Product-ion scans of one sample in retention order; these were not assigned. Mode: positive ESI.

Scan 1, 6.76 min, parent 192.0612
151.0352	9;
146.0298	23;
130.0168	12;
129.0222	15;
128.0194	100;
118.0352	6;
110.0103	12;
105.0037	8;
100.0248	16;
86.9943	7;
82.0144	6

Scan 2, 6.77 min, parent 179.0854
179.0853	16;
116.0037	26;
111.9698	4;
97.9919	44;
56.9657	100

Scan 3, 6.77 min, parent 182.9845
159.9692	16;
143.9969	19;
141.9586	10;
131.9743	22;
125.9881	9;
113.9640	57;
102.9707	20;
98.9857	8;
84.9604	100;
72.9382	4

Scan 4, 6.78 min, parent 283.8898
85.0847	6;
84.0814	100

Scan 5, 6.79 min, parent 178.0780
116.0023	23;
97.9920	36;
73.0297	4;
56.9657	100

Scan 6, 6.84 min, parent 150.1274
150.1278	100;
146.0300	28;
134.0603	12;
129.0222	12;
128.0195	94;
123.0156	6;
118.0353	17;
110.0105	11;
105.0037	21;
100.0248	40;
89.0603	53;
86.9943	17;
82.0146	13;
68.9835	5

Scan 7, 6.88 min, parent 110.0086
108.0823	100;
70.0664	73;
69.0460	18

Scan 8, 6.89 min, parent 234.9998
217.1091	14;
194.0986	27;
170.9601	100;
152.9474	74;
101.0609	13;
55.8979	6

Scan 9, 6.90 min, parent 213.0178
147.9906	27;
143.9968	32;
129.9807	13;
125.9880	15;
106.9649	15;
102.9717	19;
89.0610	4;
88.9532	100;
88.0772	19;
84.9604	84

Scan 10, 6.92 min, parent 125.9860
124.0871	100;
124.0779	13;
84.9611	13

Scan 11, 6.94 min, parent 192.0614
151.0353	8;
146.0298	22;
130.0167	11;
129.0221	15;
128.0193	100;
118.0351	5;
110.0090	12;
105.0037	6;
100.0248	15;
86.9942	6;
82.0144	5

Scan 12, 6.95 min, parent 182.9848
159.9691	15;
143.9967	22;
141.9603	10;
131.9744	25;
127.0170	12;
125.9879	11;
123.0817	4;
120.9820	4;
113.9653	54;
102.9719	17;
98.9847	21;
84.9603	100;
72.9386	7

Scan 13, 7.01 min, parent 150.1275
150.1278	85;
148.1138	6;
146.0298	22;
134.0600	11;
129.0203	9;
128.0195	100;
123.0155	8;
118.0353	16;
110.0102	11;
105.0036	20;
100.0249	38;
89.0603	44;
86.9943	16;
82.0144	9

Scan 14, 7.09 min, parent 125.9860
124.0871	100;
124.0780	15;
124.0412	4;
84.9606	22

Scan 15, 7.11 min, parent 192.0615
151.0356	8;
147.0331	4;
146.0299	23;
130.0168	11;
129.0205	16;
128.0194	100;
118.0353	5;
110.0103	13;
105.0037	7;
100.0249	15;
86.9942	7;
82.0153	5

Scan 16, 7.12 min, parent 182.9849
159.9693	17;
143.9968	24;
141.9602	8;
131.9761	22;
127.0173	11;
125.9879	12;
120.9823	4;
113.9639	54;
102.9708	18;
98.9857	18;
84.9604	100;
72.9384	4

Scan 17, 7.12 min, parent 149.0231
149.0253	5;
146.9806	6;
146.0317	8;
128.0194	30;
124.9687	6;
123.9646	100;
118.0350	4;
110.0104	4;
105.0037	7;
100.0249	11;
89.0602	9;
86.9934	4;
64.9280	22

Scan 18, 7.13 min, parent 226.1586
226.1590	100;
162.0093	8;
159.9714	11;
158.9653	3;
143.9987	10;
141.9602	9;
131.9760	4;
117.9810	4;
113.9654	16;
100.1132	7;
90.9772	70;
84.9611	23

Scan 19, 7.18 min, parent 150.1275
150.1278	100;
148.1139	4;
146.0299	28;
134.0617	5;
129.0210	12;
128.0195	94;
123.0154	5;
118.0352	15;
110.0103	11;
105.0039	18;
100.0249	35;
89.0603	46;
86.9943	13;
82.0153	8;
68.9836	6

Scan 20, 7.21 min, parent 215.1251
215.1254	100;
213.1479	7;
181.1242	9;
173.0824	21;
159.8828	5;
155.0717	7;
143.9976	5;
125.9875	7;
111.0450	6;
92.9506	11;
90.9047	5;
88.0770	7;
84.9603	42

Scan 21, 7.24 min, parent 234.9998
217.1099	9;
194.0990	13;
172.9796	8;
170.9605	100;
152.9497	65;
101.0614	15;
59.9123	5;
55.8952	5;
52.9781	5

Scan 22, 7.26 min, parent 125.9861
124.0871	100;
124.0784	13;
84.9612	13;
83.0619	5

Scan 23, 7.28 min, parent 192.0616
151.0354	8;
147.0311	4;
146.0299	23;
130.0168	13;
129.0205	17;
128.0194	100;
118.0352	6;
110.0090	13;
105.0037	7;
100.0249	15;
86.9934	8;
82.0144	5;
59.0500	4

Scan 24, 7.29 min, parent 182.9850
159.9696	17;
143.9969	24;
141.9597	6;
131.9759	20;
127.0172	8;
125.9878	13;
120.9818	6;
113.9640	54;
102.9708	19;
98.9847	18;
84.9604	100

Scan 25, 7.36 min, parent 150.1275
150.1278	100;
148.1143	6;
146.0319	21;
134.0605	11;
129.0222	11;
128.0194	87;
118.0366	14;
110.0103	10;
105.0038	22;
100.0249	41;
89.0603	43;
86.9934	15;
82.0145	12;
68.9835	4

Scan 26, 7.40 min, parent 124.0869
124.0870	100;
122.0966	76;
88.0237	12;
79.0184	13

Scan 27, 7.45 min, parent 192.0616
151.0354	9;
146.0299	24;
130.0185	10;
129.0221	15;
128.0194	100;
118.0353	5;
110.0103	13;
105.0037	8;
100.0249	14;
86.9943	8;
82.0144	5

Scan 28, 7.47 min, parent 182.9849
159.9713	12;
143.9973	26;
131.9744	21;
127.0171	13;
125.9880	12;
113.9640	57;
102.9708	17;
98.9847	23;
84.9604	100

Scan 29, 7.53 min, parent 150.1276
150.1278	100;
146.0298	25;
134.0603	10;
129.0206	11;
128.0195	97;
123.0150	5;
118.0352	20;
110.0105	8;
105.0038	22;
100.0249	39;
89.0603	48;
86.9942	14;
82.0153	10

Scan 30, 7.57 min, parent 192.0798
192.0807	30;
151.0353	9;
146.0298	23;
130.0167	12;
129.0204	16;
128.0194	100;
118.0353	5;
110.0089	15;
105.0037	8;
100.0248	17;
86.9932	8;
82.0144	6;
59.0500	4

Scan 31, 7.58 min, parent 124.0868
124.0870	100;
122.0966	83;
88.0246	14;
79.0185	18;
56.9658	3

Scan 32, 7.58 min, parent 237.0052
195.0997	18;
194.0963	100;
193.0861	4;
192.0806	18

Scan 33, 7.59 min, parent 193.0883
193.0898	24;
146.0318	20;
130.0170	22;
129.0225	17;
128.0194	100;
110.0091	21;
100.0250	15;
86.9943	8;
82.0153	9

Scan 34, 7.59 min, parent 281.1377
238.1056	14;
237.1021	100;
195.0997	7;
194.0965	57;
192.0808	8

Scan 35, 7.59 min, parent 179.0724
179.0759	4;
116.0023	30;
97.9919	37;
56.9657	100

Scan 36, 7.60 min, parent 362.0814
340.0733	5;
339.0656	43;
322.0578	17;
321.0547	100;
311.0703	23;
293.0602	15;
268.0690	13;
158.9659	5;
92.1161	7;
90.9781	14;
84.9604	28;
56.9661	9

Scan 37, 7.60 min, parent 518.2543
284.1686	6;
238.1089	16;
237.1025	100;
195.1014	5;
194.0965	33;
84.0823	18

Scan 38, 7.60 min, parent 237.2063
195.1000	16;
194.0965	100;
193.0860	4;
192.0808	19

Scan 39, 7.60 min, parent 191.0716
151.0353	7;
146.0298	19;
129.0203	11;
128.0194	100;
118.0350	4;
110.0090	14;
105.0037	5;
100.0248	13;
86.9933	7;
82.0144	5

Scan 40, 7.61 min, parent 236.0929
195.1001	13;
194.0966	100;
193.0872	4;
192.0809	19

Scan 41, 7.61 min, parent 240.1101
238.1054	58;
196.1033	18;
195.0998	100;
194.0972	13;
193.0842	19

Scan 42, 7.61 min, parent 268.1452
238.1079	11;
237.1022	100;
195.1023	10;
194.0962	58;
192.0829	8;
98.9848	53;
90.9782	26;
51.0547	6

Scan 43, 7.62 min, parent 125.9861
124.0871	100;
124.0777	18;
84.9612	15;
81.0711	5

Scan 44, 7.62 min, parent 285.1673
285.1673	10;
239.1087	8;
238.1056	30;
237.1034	5;
195.1000	16;
194.0974	5;
85.0848	7;
84.0814	100

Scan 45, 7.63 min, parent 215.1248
215.1256	100;
181.1241	13;
173.0828	17;
155.0724	17;
112.9627	4;
111.0451	6;
92.9511	21;
88.9538	5;
88.0769	5;
84.9612	19;
84.9105	4

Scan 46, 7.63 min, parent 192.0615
151.0355	9;
146.0298	22;
130.0167	11;
129.0204	16;
128.0194	100;
118.0353	5;
110.0090	14;
105.0036	7;
100.0249	15;
86.9932	6;
82.0144	5

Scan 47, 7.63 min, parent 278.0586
276.0655	7;
238.1093	23;
237.1022	100;
207.2029	4;
195.1026	17;
194.0964	99;
192.0835	18;
156.9584	5;
149.0234	79;
142.1414	5;
57.0712	9

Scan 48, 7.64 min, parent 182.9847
159.9712	14;
143.9969	24;
141.9607	11;
131.9745	24;
127.0170	9;
125.9878	12;
120.9822	4;
113.9640	61;
102.9707	18;
98.9847	22;
90.9489	5;
84.9603	100

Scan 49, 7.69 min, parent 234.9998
194.0964	100;
192.0808	19;
170.9575	11;
152.9473	6

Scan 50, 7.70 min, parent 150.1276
150.1277	100;
146.0299	22;
135.1057	4;
134.0618	7;
129.0221	9;
128.0194	87;
118.0351	17;
110.0103	9;
105.0036	21;
100.0248	37;
89.0603	34;
86.9933	13;
82.0144	10;
68.9835	6

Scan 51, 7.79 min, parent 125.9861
124.0872	100;
84.9612	10

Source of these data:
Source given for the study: Law enforcement seizures, Powder
Extract: methanol
Material: seized new psychoactive substance powder dissolved in methanol
Title: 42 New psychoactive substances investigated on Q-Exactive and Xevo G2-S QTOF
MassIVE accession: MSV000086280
